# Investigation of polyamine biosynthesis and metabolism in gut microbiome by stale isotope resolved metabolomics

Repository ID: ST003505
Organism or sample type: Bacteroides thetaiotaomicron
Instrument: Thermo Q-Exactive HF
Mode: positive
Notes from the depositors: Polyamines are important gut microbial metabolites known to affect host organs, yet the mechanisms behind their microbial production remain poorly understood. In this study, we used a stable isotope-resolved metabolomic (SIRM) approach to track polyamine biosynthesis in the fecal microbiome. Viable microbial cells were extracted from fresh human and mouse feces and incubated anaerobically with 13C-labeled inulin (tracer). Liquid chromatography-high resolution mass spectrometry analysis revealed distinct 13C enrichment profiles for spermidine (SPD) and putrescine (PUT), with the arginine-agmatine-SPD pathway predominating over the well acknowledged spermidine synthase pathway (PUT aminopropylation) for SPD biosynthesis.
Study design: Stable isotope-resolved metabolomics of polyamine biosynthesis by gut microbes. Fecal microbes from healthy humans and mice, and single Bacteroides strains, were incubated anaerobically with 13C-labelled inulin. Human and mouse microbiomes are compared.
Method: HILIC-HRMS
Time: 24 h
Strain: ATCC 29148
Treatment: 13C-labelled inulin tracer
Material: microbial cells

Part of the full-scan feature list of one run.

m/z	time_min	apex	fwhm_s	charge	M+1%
172.0966	2.33	2.2e5	25	-	-
241.1543	2.33	2.2e5	17	-	-
460.2687	2.34	1.5e6	24	1	28
184.0715	2.34	6.3e5	18	-	-
299.3053	2.34	5.7e5	32	-	-
262.1268	2.34	4.6e5	12	-	-
353.2656	2.34	4.5e5	16	-	-
375.3213	2.34	4.1e5	23	-	-
173.1324	2.34	3.4e5	22	-	-
229.0402	2.34	3.2e5	10	-	-
225.0980	2.34	2.7e5	18	-	-
347.2899	2.34	2.6e5	27	-	-
290.5904	2.34	2.4e5	8	-	-
204.0865	2.34	2.4e5	23	-	-
114.0915	2.35	7.6e5	24	-	-
324.2165	2.35	7.5e5	25	-	-
468.4406	2.35	5.6e5	29	-	-
207.0974	2.35	5.0e5	21	-	-
389.2527	2.35	4.6e5	7	-	-
172.0602	2.35	3.8e5	19	-	-
188.0916	2.35	3.0e5	19	-	-
236.1156	2.35	3.0e5	11	-	-
184.0603	2.35	2.7e5	18	-	-
295.1951	2.35	2.3e5	13	-	-
206.1386	2.35	2.2e5	10	-	-
175.0712	2.36	9.1e5	19	-	-
332.8710	2.36	2.5e5	21	-	-
261.1231	2.38	2.0e6	48	-	-
204.0977	2.38	5.8e5	21	-	-
200.1108	2.38	5.2e5	11	-	-
156.1382	2.38	4.1e5	16	-	-
139.0865	2.38	2.9e5	20	-	-
227.1831	2.38	2.9e5	30	-	-
273.2533	2.38	2.6e5	24	-	-
313.5973	2.38	2.4e5	14	-	-
334.1772	2.38	2.3e5	10	-	-
467.3836	2.39	5.3e5	16	-	-
252.1655	2.39	3.2e5	18	-	-
244.0929	2.39	2.7e5	21	-	-
216.0977	2.39	2.3e5	19	-	-
